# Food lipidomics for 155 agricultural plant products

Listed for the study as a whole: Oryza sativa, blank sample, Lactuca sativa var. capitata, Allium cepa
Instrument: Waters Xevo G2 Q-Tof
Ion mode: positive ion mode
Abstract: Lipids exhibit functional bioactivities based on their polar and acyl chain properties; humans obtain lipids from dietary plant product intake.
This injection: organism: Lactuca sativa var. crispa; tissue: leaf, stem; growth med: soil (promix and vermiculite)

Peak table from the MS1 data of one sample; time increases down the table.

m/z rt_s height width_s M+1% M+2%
144.977 19 5.1e2 3 - -
180.086 19 5.0e2 1 - -
623.127 19 4.6e2 2 - -
417.162 19 3.8e2 3 - -
143.034 19 3.3e2 2 - -
202.121 19 1.6e3 4 - -
259.097 19 9.4e2 6 - -
172.133 19 6.2e2 5 - -
215.163 19 5.5e2 2 - -
251.183 19 3.8e2 6 - -
213.152 19 3.5e2 5 - -
444.210 20 6.6e2 4 - -
298.095 20 6.4e2 1 - -
167.108 20 6.4e2 2 - -
155.106 20 6.3e2 7 - -
188.957 20 5.3e2 3 - -
119.085 20 3.7e2 2 - -
430.187 20 7.4e2 2 - -
409.181 20 5.1e2 3 - -
157.050 20 4.5e2 2 - -
139.111 20 4.1e2 2 - -
193.123 20 3.2e2 4 - -
261.111 20 3.0e2 3 - -
197.115 21 1.4e3 4 - -
191.139 21 1.1e3 2 - -
107.069 21 1.1e3 3 - -
411.142 21 8.9e2 3 - -
207.135 21 6.4e2 2 - -
190.956 21 6.0e2 1 - -
149.023 21 3.6e2 2 - -
183.101 21 3.2e2 3 - -
565.177 21 3.2e2 2 - -
149.929 21 5.8e2 6 - -
351.222 21 3.7e2 2 - -
279.089 21 3.3e2 2 - -
622.144 21 6.5e2 2 - -
147.930 21 5.2e2 8 - -
137.091 21 4.6e2 2 - -
181.116 21 4.4e2 2 - -
734.255 21 4.1e2 3 - -
213.147 21 3.9e2 2 - -
269.172 21 3.8e2 3 - -
133.100 21 3.6e2 4 - -
182.984 21 3.2e2 2 - -
208.133 21 5.7e2 4 - -
269.175 21 5.1e2 2 - -
179.111 21 3.8e2 2 - -
190.964 21 3.4e2 2 - -
271.186 22 1.2e3 4 26 -
226.175 22 6.9e2 3 - -
207.155 22 6.3e2 3 - -
601.222 22 4.4e2 2 - -
275.197 22 4.0e2 2 - -
131.106 22 3.2e2 1 - -
269.142 22 6.4e2 2 - -
197.119 22 6.7e2 2 - -
197.002 22 5.6e2 7 - -
211.137 22 4.1e2 3 - -
215.146 22 3.8e2 3 - -
158.063 22 3.6e2 3 - -
171.148 23 1.2e3 6 - -
241.134 23 4.4e2 4 - -
415.167 23 4.3e2 1 - -
188.106 23 4.3e2 5 - -
225.149 23 1.2e3 1 - -
130.065 23 5.0e2 5 - -
171.099 23 2.8e2 2 - -
215.128 24 1.6e3 5 13 -
180.140 24 3.2e2 2 - -
195.136 24 1.3e3 11 - -
180.146 24 4.9e2 4 - -
237.145 24 4.8e2 2 - -
118.090 24 3.6e2 3 - -
293.207 24 4.5e2 1 - -
149.028 25 4.7e2 2 - -
149.935 25 4.5e2 1 - -
238.146 25 3.2e2 2 - -
283.184 25 3.2e2 1 - -
149.135 25 3.7e2 2 - -
205.143 25 1.4e3 5 - -
149.928 25 5.7e2 3 - -
170.129 25 9.9e2 2 - -
215.172 25 6.1e2 1 - -
161.132 26 1.5e3 7 - -
180.149 26 4.8e2 2 - -
213.150 26 3.3e2 1 - -
257.135 26 3.3e2 3 - -
228.192 26 1.1e3 1 - -
237.109 26 5.9e2 2 - -
291.197 26 5.4e2 4 - -
155.108 26 3.0e2 1 - -
198.154 26 2.9e2 2 - -
237.149 26 1.2e3 4 - -
292.199 26 3.8e2 1 - -
147.932 26 8.7e2 4 - -
291.182 26 6.2e2 1 - -
118.086 26 5.8e2 3 - -
182.128 26 3.5e2 2 - -
197.156 27 1.5e3 6 - -
241.197 27 4.0e2 2 - -
293.211 27 3.0e2 2 - -
155.974 27 4.6e2 2 - -
182.988 27 3.1e2 2 - -
167.034 28 3.6e2 1 - -
144.982 28 7.9e2 10 - -
199.178 28 5.9e2 4 - -
200.135 28 4.7e2 2 - -
188.961 28 3.2e2 2 - -
197.151 28 1.6e3 3 - -
195.140 28 8.8e2 5 - -
213.150 28 4.7e2 2 - -
196.998 28 4.3e2 3 - -
237.109 29 4.7e2 2 - -
177.055 29 1.1e3 3 - -
149.025 29 9.3e2 6 - -
237.145 29 5.4e2 3 - -
255.158 30 7.9e2 6 - -
182.126 30 4.0e2 4 - -
180.146 30 4.6e2 3 - -
197.001 30 4.2e2 2 - -
118.085 30 3.4e2 2 - -
275.200 30 3.0e2 4 - -
197.155 30 7.5e2 2 - -
190.955 30 4.1e2 1 - -
163.108 30 3.8e2 1 - -
215.163 30 3.4e2 2 - -
198.162 30 2.8e2 2 - -
170.130 31 4.0e2 5 - -
237.114 31 3.3e2 2 - -
213.146 31 4.1e2 3 - -
190.961 31 6.1e2 2 - -
204.140 31 3.7e2 2 - -
146.979 32 4.6e2 3 - -
146.983 32 4.9e2 6 - -
118.089 32 2.8e2 2 - -
197.006 32 3.9e2 1 - -
199.181 33 5.6e2 2 - -
147.931 33 6.9e2 6 - -
188.957 34 4.6e2 2 - -
188.963 34 5.3e2 3 - -
149.021 34 3.6e2 2 - -
149.932 35 8.4e2 25 - -
197.000 35 4.2e2 3 - -
690.494 35 3.0e2 3 - -
146.978 35 4.5e2 3 - -
223.063 35 8.2e2 7 - -
155.976 36 3.4e2 5 - -
249.204 36 8.2e2 3 23 -
269.200 36 4.0e2 4 - -
171.146 36 4.1e2 2 - -
269.174 36 2.9e2 2 - -
118.086 37 5.0e2 3 - -
267.187 37 3.1e2 3 - -
149.927 37 3.2e2 2 - -
190.961 37 5.3e2 4 - -
144.984 38 1.3e3 5 - -
269.203 38 4.2e2 2 - -
147.933 38 8.5e2 2 - -
118.089 39 3.5e2 1 - -
190.957 40 5.3e2 4 - -
163.112 40 3.9e2 2 - -
197.006 40 4.2e2 3 - -
170.129 40 5.6e2 13 - -
111.088 40 4.6e2 2 - -
214.153 41 3.4e2 3 - -
225.198 41 8.3e2 5 - -
226.199 41 3.2e2 2 - -
318.299 42 9.2e2 6 - -
272.258 42 7.6e2 1 - -
231.249 42 5.0e2 4 - -
103.955 42 4.3e2 1 - -
344.235 42 3.8e2 2 - -
188.958 42 4.6e2 1 - -
275.201 42 3.0e2 1 - -
241.204 43 3.7e2 3 - -
182.124 43 3.6e2 1 - -
288.289 43 8.9e2 6 - -
147.932 43 7.7e2 6 - -
318.303 43 4.4e2 3 - -
343.226 43 2.9e2 4 - -
391.280 44 3.0e2 6 - -
181.122 44 1.5e3 6 - -
190.953 44 5.4e2 2 - -
171.147 45 5.6e2 3 - -
214.154 45 4.5e2 3 - -
343.293 45 1.1e3 2 - -
146.980 45 6.3e2 1 - -
288.253 45 4.2e2 6 - -
456.356 45 3.5e2 2 - -
197.001 45 3.6e2 2 - -
269.201 46 1.2e3 2 22 -
214.148 46 4.3e2 2 - -
207.157 46 3.8e2 2 - -
196.997 46 3.8e2 3 - -
456.347 46 3.2e2 4 - -
343.307 47 6.6e2 2 - -
231.252 47 4.3e2 2 - -
146.983 47 4.1e2 2 - -
240.230 47 4.0e2 4 - -
288.286 47 1.2e3 3 - -
199.177 47 3.2e2 1 - -
343.295 47 1.2e3 5 - -
170.128 47 4.6e2 3 - -
277.179 47 4.3e2 4 - -
244.263 48 3.3e2 3 - -
155.975 48 4.9e2 1 - -
456.360 48 3.4e2 2 - -
268.190 48 1.3e3 3 - -
144.983 48 9.6e2 6 - -
227.064 48 8.1e2 4 - -
181.126 48 5.6e2 3 19 -
343.216 48 4.2e2 1 - -
299.092 49 8.6e2 8 - -
221.121 49 5.0e2 3 - -
170.133 49 4.1e2 2 - -
268.186 49 4.3e2 3 - -
171.135 49 3.3e2 1 - -
147.931 50 7.9e2 2 - -
146.976 50 4.6e2 2 - -
221.115 50 7.3e2 2 - -
190.960 50 5.8e2 7 - -
288.286 50 1.2e3 3 24 -
188.958 50 8.6e2 4 - -
118.087 51 6.1e2 2 - -
171.147 51 3.1e2 3 - -
294.216 51 4.3e2 4 - -
391.279 51 3.4e2 2 - -
209.187 52 4.4e2 2 - -
190.952 52 3.7e2 1 - -
146.981 53 4.0e2 4 - -
155.110 53 3.4e2 1 - -
191.175 53 5.7e2 1 - -
135.116 53 4.0e2 7 - -
149.933 53 6.0e2 3 - -
209.192 53 3.5e2 4 - -
275.193 53 2.9e2 2 - -
288.288 54 1.2e3 3 - -
182.992 54 4.0e2 2 - -
197.002 54 6.1e2 2 - -
170.132 54 3.5e2 2 - -
199.165 54 6.9e2 2 - -
144.981 55 5.7e2 2 - -
149.021 55 4.8e2 2 - -
275.198 55 4.1e2 3 - -
228.169 56 1.1e3 3 - -
182.127 56 3.6e2 3 - -
182.122 56 3.1e2 4 - -
149.933 57 1.2e3 3 - -
221.118 57 3.8e2 2 - -
153.129 57 3.9e2 7 - -
294.213 57 7.8e2 2 - -
146.984 57 3.0e2 2 - -
203.114 58 3.5e2 2 - -
170.128 58 3.9e2 2 - -
304.294 59 4.4e2 1 - -
294.207 59 1.1e3 4 - -
298.080 60 3.4e2 3 - -
190.959 60 6.9e2 3 - -
224.065 61 4.9e2 3 - -
169.083 61 3.0e2 2 - -
144.985 61 7.0e2 2 - -
118.087 61 4.6e2 4 - -
170.126 62 5.0e2 4 17 -
294.201 62 4.9e2 3 - -
225.063 62 4.8e2 6 - -
281.046 62 4.8e2 2 - -
146.979 62 5.9e2 3 - -
224.062 62 5.1e2 3 - -
197.000 62 4.2e2 2 - -
147.930 63 9.3e2 6 - -
297.087 63 9.4e2 3 - -
147.934 63 7.0e2 2 - -
181.116 63 3.8e2 2 - -
298.087 63 3.7e2 2 - -
139.048 64 3.6e2 2 - -
190.961 64 7.1e2 2 - -
155.974 64 3.1e2 2 - -
277.173 65 4.6e2 3 - -
309.225 65 4.3e2 3 - -
171.148 65 3.9e2 4 - -
309.217 65 3.4e2 2 - -
149.021 65 3.9e2 3 - -
600.430 65 3.4e2 1 - -
196.992 67 2.8e2 3 - -
203.106 67 3.6e2 3 - -
227.165 67 3.6e2 3 - -
171.152 67 3.3e2 2 - -
600.418 68 8.2e2 1 - -
190.956 68 6.8e2 6 - -
601.408 68 4.7e2 2 - -
146.982 68 3.9e2 2 - -
169.084 68 3.4e2 2 - -
288.251 68 4.2e2 2 - -
391.262 68 3.6e2 4 - -
241.205 69 3.1e2 3 - -
149.025 69 4.1e2 4 - -
235.160 69 3.6e2 2 - -
146.978 69 2.8e2 4 - -
373.236 70 9.3e2 2 - -
181.122 71 3.0e2 2 - -
197.001 71 3.8e2 5 - -
144.985 72 5.3e2 4 - -
714.506 72 6.0e2 1 - -
373.251 72 4.0e2 2 - -
181.125 72 3.9e2 2 - -
277.214 72 6.8e2 3 - -
182.986 72 3.5e2 2 - -
309.222 73 6.7e2 1 - -
170.128 73 6.1e2 12 - -
200.201 73 6.5e2 3 - -
699.350 73 6.9e2 1 - -
316.329 73 6.5e2 2 - -
190.960 73 5.6e2 3 - -
241.202 73 4.8e2 4 - -
279.155 73 4.6e2 2 - -
268.260 73 4.5e2 2 - -
601.415 73 3.6e2 3 - -
146.980 73 3.6e2 3 - -
694.399 74 1.5e3 8 47 14
599.411 75 1.3e3 6 - -
144.981 75 8.0e2 10 - -
371.319 75 1.1e3 4 - -
188.960 75 5.9e2 7 - -
209.085 75 1.5e3 2 13 -
497.306 75 3.6e2 4 - -
695.380 75 2.8e2 4 - -
144.984 76 4.9e2 4 - -
317.286 76 1.3e3 5 - -
280.162 76 1.1e3 6 - -
299.222 76 5.3e2 5 - -
281.161 76 3.1e2 3 - -
301.140 77 5.8e2 2 - -
265.147 77 1.5e3 4 - -
191.070 77 9.6e2 6 - -
372.325 77 3.0e2 4 - -
267.174 78 4.1e2 4 - -
299.218 78 3.7e2 6 - -
167.035 79 1.3e3 6 - -
188.954 79 5.9e2 6 - -
206.085 79 5.8e2 5 - -
301.143 79 4.6e2 2 - -
383.260 79 3.2e2 4 - -
281.162 80 1.5e3 3 21 -
700.352 81 3.5e2 3 - -
316.322 81 4.1e2 3 - -
699.353 81 8.3e2 4 - -
209.085 82 1.0e3 1 - -
190.955 82 8.0e2 4 - -
519.333 82 7.0e2 3 - -
155.972 82 4.8e2 3 - -
144.981 82 5.3e2 2 - -
599.396 83 1.2e3 4 - -
601.415 83 7.2e2 3 - -
618.424 83 4.2e2 3 - -
734.454 83 3.1e2 2 - -
171.148 83 2.8e2 2 - -
353.267 83 6.8e2 1 - -
999.302 83 8.0e2 5 - -
188.956 83 7.5e2 2 - -
190.958 83 6.6e2 3 - -
600.415 83 6.1e2 4 - -
146.982 83 3.0e2 2 - -
118.086 84 5.7e2 4 - -
1000.554 84 1.1e3 5 - -
602.422 84 4.2e2 3 - -
149.931 84 8.2e2 23 - -
171.140 84 2.9e2 2 - -
1332.415 85 4.0e2 3 - -
1332.738 85 3.4e2 2 - -
476.269 85 4.7e2 1 - -
1000.303 86 1.5e3 4 - -
599.405 86 1.0e3 12 - -
1000.802 86 6.2e2 3 - -
1003.305 86 4.7e2 2 - -
1000.544 87 6.5e2 2 - -
144.984 87 6.3e2 7 - -
171.153 87 3.5e2 3 - -
313.237 87 6.0e2 5 - -
316.275 87 6.1e2 2 - -
170.124 87 5.3e2 2 - -
279.228 87 3.7e2 3 - -
147.934 88 8.7e2 1 - -
188.955 88 6.1e2 2 - -
300.286 88 3.0e2 4 - -
319.298 88 9.4e2 5 - -
279.235 88 3.4e2 3 - -
171.133 88 2.9e2 3 - -
258.245 89 6.9e2 4 - -
262.222 90 6.2e2 4 - -
602.381 90 4.7e2 2 - -
516.327 90 3.7e2 3 - -
277.213 90 2.8e2 4 - -
335.258 90 1.3e3 10 - -
553.273 90 9.9e2 6 38 -
410.281 90 8.1e2 5 - -
149.026 90 4.0e2 4 - -
335.253 91 1.5e3 5 - -
1051.608 91 8.9e2 3 - -
832.593 91 6.1e2 4 - -
648.428 91 4.3e2 4 - -
